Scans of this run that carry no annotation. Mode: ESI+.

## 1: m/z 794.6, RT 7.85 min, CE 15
794.5:44 792.9:40 791.6:48 791.5:38 790.9:38 784.1:63 780.6:45 777.2:41 777.0:37 772.0:67 763.0:38 746.4:37 727.2:69 136.1:44 129.1:100 120.1:48 86.1:54 84.1:57

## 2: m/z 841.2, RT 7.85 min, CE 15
841.2:49 840.8:44 839.4:43 839.3:56 833.4:100 831.2:44 827.7:42 824.6:55 820.1:57 819.0:48 799.7:62 794.7:46 738.2:62 640.6:60 631.4:47 557.3:45 129.1:88 84.1:58

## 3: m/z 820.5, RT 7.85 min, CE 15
817.9:71 810.9:93 807.0:75 803.2:91 801.4:62 795.7:72 795.2:79 783.2:100 770.3:76 749.8:74 749.7:71 729.3:67 701.9:66 593.1:83 136.1:94 129.1:66 110.1:66 86.1:91

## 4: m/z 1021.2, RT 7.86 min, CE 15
1021.6:60 1021.5:64 1021.4:49 1021.3:81 1021.3:20 1021.3:100 1021.2:16 1021.2:19 1021.1:25 1019.0:18 1016.9:34 1006.5:18 988.0:17 957.5:20 916.4:16 900.4:17 870.4:18 802.2:18

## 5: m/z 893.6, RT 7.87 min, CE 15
893.6:42 890.5:46 876.4:81 868.5:63 864.7:100 856.5:64 853.5:48 821.7:49 820.0:58 811.4:44 810.2:49 797.6:56 793.1:57 774.2:57 751.3:43 135.2:46 129.1:49 72.8:46

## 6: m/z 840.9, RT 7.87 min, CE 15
839.3:41 832.5:100 825.5:39 825.4:42 818.0:46 806.6:54 797.2:43 791.4:47 767.0:58 760.0:64 717.4:39 707.7:45 136.1:40 129.1:86 120.1:53 86.1:71 85.8:83 84.1:53

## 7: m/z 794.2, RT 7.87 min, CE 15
794.0:58 790.5:56 789.0:51 777.1:56 775.9:66 775.9:75 758.8:51 750.3:51 748.7:69 746.2:65 745.3:81 717.4:61 714.6:58 595.0:51 129.1:94 120.1:100 86.1:75 84.1:93

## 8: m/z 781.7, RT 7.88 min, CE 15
781.9:41 780.1:36 779.8:54 771.6:39 761.7:53 754.6:54 751.4:100 743.6:43 738.5:86 705.6:88 700.7:37 690.7:44 543.1:42 192.0:86 136.1:71 129.1:49 110.1:44 86.1:43

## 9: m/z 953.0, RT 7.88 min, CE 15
953.4:46 953.4:100 953.3:53 953.3:41 953.1:46 953.0:31 952.7:52 949.0:40 948.1:30 941.5:38 938.4:40 913.9:49 906.8:31 905.5:31 883.9:57 844.8:30 794.3:30 129.1:31

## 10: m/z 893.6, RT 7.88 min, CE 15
893.9:100 893.8:66 892.0:68 890.5:38 890.4:39 886.9:46 884.6:43 872.9:42 865.0:40 850.3:35 844.2:39 833.8:49 815.1:43 802.6:47 786.1:39 696.3:36 129.1:52 84.1:48

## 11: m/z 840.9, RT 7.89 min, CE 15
840.5:46 839.2:59 837.0:66 835.9:61 834.8:41 832.9:64 830.5:43 824.2:51 806.0:43 794.8:41 775.6:100 765.0:40 763.8:39 763.3:45 763.3:42 136.1:41 129.1:42 120.1:59

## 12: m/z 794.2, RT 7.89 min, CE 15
794.3:80 793.9:65 790.8:55 784.5:99 784.1:74 776.3:92 771.6:63 746.4:62 743.6:64 725.1:77 717.9:58 201.1:66 130.1:78 129.1:77 120.1:81 110.1:66 86.1:78 84.1:100

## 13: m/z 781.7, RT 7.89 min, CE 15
779.9:100 779.0:68 776.1:95 761.7:93 754.1:74 745.8:59 745.7:66 744.6:61 731.5:49 723.1:86 693.4:66 663.5:53 136.1:56 129.1:86 120.1:86 86.1:76 84.1:75 70.1:67

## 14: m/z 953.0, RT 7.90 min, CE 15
953.4:34 953.3:29 953.2:100 953.1:31 953.0:28 952.9:42 952.9:50 951.5:30 951.0:32 950.3:50 939.8:40 933.3:30 919.4:27 914.0:25 899.0:25 851.0:29 828.8:28 809.6:28

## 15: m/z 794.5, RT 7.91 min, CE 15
793.0:45 792.0:71 791.0:61 785.8:58 780.6:59 761.8:100 752.9:49 708.0:51 150.6:64 129.1:79 119.1:55 101.4:57 86.1:52 84.1:55 72.0:48 67.6:73 63.2:67 56.3:65

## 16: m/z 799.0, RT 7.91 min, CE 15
799.3:61 798.8:49 795.4:55 795.0:61 787.9:72 787.5:42 777.5:77 773.3:71 763.0:80 747.0:41 746.9:100 727.6:47 720.8:63 649.2:48 136.1:53 129.1:79 86.1:46 84.1:46

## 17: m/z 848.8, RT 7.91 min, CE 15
848.6:40 846.9:100 845.8:93 844.8:40 840.3:40 838.1:63 829.5:39 828.7:81 827.5:64 817.2:61 802.9:40 782.7:57 766.4:63 722.2:38 680.7:43 129.1:44 120.1:75 72.1:44

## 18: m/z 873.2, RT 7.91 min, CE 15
873.5:70 873.0:53 871.6:94 871.1:66 870.7:92 858.9:48 856.2:77 847.1:57 845.4:56 836.4:100 807.0:87 781.8:59 766.1:53 756.4:50 732.1:59 724.9:45 129.1:54 120.1:67

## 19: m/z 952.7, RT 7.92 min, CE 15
953.1:64 953.0:34 952.9:43 952.6:50 952.5:60 952.5:88 948.5:100 945.3:35 941.5:48 938.7:45 935.9:65 930.3:33 912.3:59 899.0:45 878.2:41 797.0:42 759.2:39 120.1:42

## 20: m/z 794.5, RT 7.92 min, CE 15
794.8:54 793.0:51 788.5:51 787.4:47 783.0:47 782.8:50 724.6:69 717.4:53 695.5:61 692.4:46 644.6:57 136.1:93 129.1:100 120.1:88 105.9:62 86.1:94 84.1:64 70.1:45

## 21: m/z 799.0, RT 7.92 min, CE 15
790.1:44 789.5:68 789.3:49 787.4:60 787.3:52 779.4:53 776.1:48 772.2:51 772.0:100 757.4:49 753.6:55 720.0:49 706.5:46 561.6:58 187.1:50 129.1:98 120.1:61 86.1:42

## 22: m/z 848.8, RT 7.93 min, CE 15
848.9:39 848.7:33 846.2:34 845.9:100 845.1:39 841.5:49 839.2:41 830.5:49 822.3:43 813.6:33 807.8:55 802.5:40 785.6:32 775.2:37 740.7:57 713.1:59 136.1:61 129.1:48

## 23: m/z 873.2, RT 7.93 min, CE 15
873.0:54 872.8:39 871.6:100 870.6:54 868.9:42 866.8:37 865.9:55 849.0:48 836.9:54 824.3:39 819.7:51 793.8:56 759.2:41 756.0:42 744.1:98 709.8:61 129.1:54 84.1:41

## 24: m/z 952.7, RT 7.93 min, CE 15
953.1:40 952.7:43 952.6:62 952.4:60 951.1:84 950.9:100 950.6:38 950.0:52 943.2:84 930.7:47 925.0:56 921.4:43 908.3:57 903.2:40 886.0:43 884.7:61 809.7:41 808.4:42

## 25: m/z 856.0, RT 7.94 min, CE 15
841.4:55 831.8:52 826.4:58 819.7:62 804.3:87 780.7:58 770.1:53 757.3:66 748.8:70 736.9:60 731.6:77 712.2:52 179.8:62 110.4:54 93.6:52 76.5:86 64.3:100 63.9:73

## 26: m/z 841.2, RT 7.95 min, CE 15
841.6:61 837.0:49 832.3:61 831.9:49 822.9:97 803.1:48 788.6:52 788.0:38 777.2:39 775.8:40 756.2:37 738.0:100 723.9:73 136.1:71 129.1:59 120.1:50 86.1:39 84.1:47

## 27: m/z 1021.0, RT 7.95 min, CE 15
1021.4:100 1021.3:51 1021.2:36 1021.2:32 1020.8:47 1019.2:23 1018.2:38 1018.1:26 1015.2:22 1013.1:20 998.0:27 994.0:23 992.1:32 989.1:20 984.4:21 883.6:22 720.8:22 71.8:35

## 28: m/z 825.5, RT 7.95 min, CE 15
825.9:55 825.4:60 822.5:44 822.3:48 818.7:100 812.1:40 807.1:38 791.4:52 774.4:45 774.1:48 761.5:38 745.6:47 646.3:65 129.1:45 120.1:38 110.1:38 86.1:42 84.1:39

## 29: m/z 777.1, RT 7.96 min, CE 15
775.5:60 770.0:60 769.1:99 766.6:58 764.7:62 734.1:80 724.0:54 720.3:53 716.2:63 713.3:84 623.6:58 136.1:81 129.1:93 120.1:60 110.1:75 86.1:68 84.1:100 70.1:97

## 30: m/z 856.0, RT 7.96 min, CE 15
854.1:58 852.8:38 849.2:100 849.0:48 843.5:41 834.0:30 831.5:74 812.0:31 809.7:31 800.0:44 798.9:34 796.8:35 752.8:48 712.7:36 136.1:39 129.1:33 94.0:53 84.1:41

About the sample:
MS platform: Waters SYNAPT G2-S
